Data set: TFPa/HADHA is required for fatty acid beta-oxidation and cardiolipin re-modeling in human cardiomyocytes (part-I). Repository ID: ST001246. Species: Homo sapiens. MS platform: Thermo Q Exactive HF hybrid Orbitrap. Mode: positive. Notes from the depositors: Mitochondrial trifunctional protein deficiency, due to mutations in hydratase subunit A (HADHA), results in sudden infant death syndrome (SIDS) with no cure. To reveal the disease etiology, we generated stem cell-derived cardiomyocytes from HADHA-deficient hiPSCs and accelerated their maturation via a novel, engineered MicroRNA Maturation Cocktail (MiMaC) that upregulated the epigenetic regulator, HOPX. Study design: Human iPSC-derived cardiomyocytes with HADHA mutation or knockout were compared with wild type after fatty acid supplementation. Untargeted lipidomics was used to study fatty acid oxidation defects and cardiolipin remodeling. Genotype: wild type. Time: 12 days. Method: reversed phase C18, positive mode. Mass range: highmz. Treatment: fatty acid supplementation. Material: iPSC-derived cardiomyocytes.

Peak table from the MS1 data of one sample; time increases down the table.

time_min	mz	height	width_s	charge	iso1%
4.78	1840.0688	3.7e5	2	1	117
4.79	1818.0844	6.7e5	2	1	112
4.79	1641.0877	4.4e5	2	1	93
4.80	1774.1228	2.0e7	3	1	105
4.80	1796.1021	4.3e6	2	1	107
4.80	1791.1473	3.5e6	3	1	107
4.80	1619.1094	2.6e6	4	1	97
4.80	1750.1204	1.1e6	3	1	101
4.80	1772.1035	2.7e5	3	1	93
4.81	1649.0846	2.8e6	3	1	96
4.82	1669.1255	1.6e7	3	1	102
4.82	1801.1304	3.4e5	3	1	47
4.84	1691.1052	2.3e6	3	1	99
4.84	1563.8916	1.1e6	2	1	96
4.84	1639.6275	4.0e5	2	-	-
4.84	1564.8242	3.8e5	2	-	-
4.84	1640.1227	3.6e5	2	-	-
4.84	1713.0966	3.1e5	4	1	95
4.85	1564.1335	2.0e8	4	1	98
4.85	1487.1528	3.7e6	4	1	92
4.85	1544.0846	2.1e6	4	1	112
4.85	1695.1363	7.1e5	4	1	69
4.85	1570.1402	4.2e5	3	-	-
4.85	1523.1090	3.5e5	7	-	-
4.86	1514.1156	3.3e7	5	1	94
4.86	1586.1119	6.5e6	3	1	110
4.86	1530.0899	2.7e6	3	1	91
4.86	1504.0738	2.6e6	3	1	103
4.86	1564.3693	1.7e6	3	1	101
4.86	1586.6194	1.4e6	2	1	64
4.86	1536.0976	1.3e6	3	1	74
4.86	1645.1284	1.2e6	5	1	88
4.86	1575.1146	1.0e6	4	2	163
4.86	1591.5966	7.7e5	3	1	59
4.86	1966.4092	6.8e5	2	-	-
4.86	1978.3869	6.6e5	3	-	-
4.86	1966.8944	6.5e5	2	-	-
4.86	1564.4373	5.9e5	2	2	157
4.86	1977.8940	5.8e5	2	1	93
4.86	1550.6141	5.3e5	3	2	138
4.86	1955.8917	3.9e5	3	-	-
4.86	1609.0644	3.7e5	4	1	128
4.86	1635.0862	3.3e5	4	1	92
4.86	1514.3368	3.2e5	4	-	-
4.86	1565.5807	2.8e5	3	3	220
4.86	1454.0538	2.7e5	3	1	99
4.87	1210.8126	1.1e6	4	1	80
4.87	1527.0637	4.6e5	3	1	53
4.87	1561.6132	3.8e5	3	1	75
4.87	1968.3928	2.7e5	6	-	-
4.87	1526.0512	2.6e5	4	-	-
4.87	1437.1298	2.6e5	4	1	130
4.87	1594.1011	2.0e6	3	1	129
4.87	1667.1023	3.7e5	3	1	106
4.87	1552.0637	3.3e5	3	-	-
4.88	1590.1466	2.7e7	3	1	100
4.88	1464.0996	2.3e6	7	1	81
4.88	1562.1145	1.5e6	3	1	102
4.88	1612.1293	1.1e6	3	1	110
4.88	1557.1120	8.4e5	4	1	74
4.88	1624.0734	7.3e5	2	1	113
4.88	1480.0704	6.8e5	4	1	121
4.88	1554.0837	5.5e5	3	-	-
4.88	1675.0938	3.8e5	2	1	144
4.88	1699.0981	2.8e5	3	-	-
4.89	1540.1293	3.0e7	5	1	94
4.89	1601.0743	3.8e5	2	1	77
4.90	1512.0955	4.4e5	3	1	81
4.91	1490.1161	1.2e7	3	1	88
4.91	1616.1641	6.0e6	4	1	99
4.91	1589.1331	2.2e6	4	-	-
4.91	1621.1242	1.8e6	4	1	78
4.91	1529.0719	5.4e5	3	-	-
4.91	1643.0926	4.2e5	2	1	83
4.91	1590.6011	2.6e5	6	-	-
4.91	1552.1299	7.4e5	4	1	116
4.91	1578.1252	2.8e5	2	-	-
4.92	1567.1498	5.9e7	3	1	52
4.92	1517.4920	3.4e5	3	-	-
4.92	1968.8937	2.6e5	4	1	98
4.93	1516.1333	2.9e8	3	1	92
4.93	1570.1045	3.7e6	4	1	100
4.93	1507.0954	3.3e6	3	1	61
4.93	1596.1200	3.0e6	3	1	106
4.93	1506.0917	2.0e6	4	-	-
4.93	1516.3601	1.8e6	3	1	98
4.93	1563.6219	1.3e6	3	1	63
4.93	1516.4267	6.9e5	3	1	91
4.93	1647.1433	6.5e5	6	1	64
4.93	1895.9099	4.1e5	2	1	67
4.93	1948.8707	3.6e5	5	1	83
4.93	1516.4918	3.6e5	3	3	163
4.93	1517.8397	3.4e5	3	-	-
4.93	1941.8897	3.4e5	4	2	261
4.93	1922.4002	3.3e5	3	2	160
4.93	1474.0866	3.3e5	3	-	-
4.93	1929.3937	2.7e5	5	-	-
4.93	1926.8785	2.6e5	4	-	-
4.93	1935.8922	2.5e5	2	-	-
4.94	1538.1128	1.2e7	4	1	100
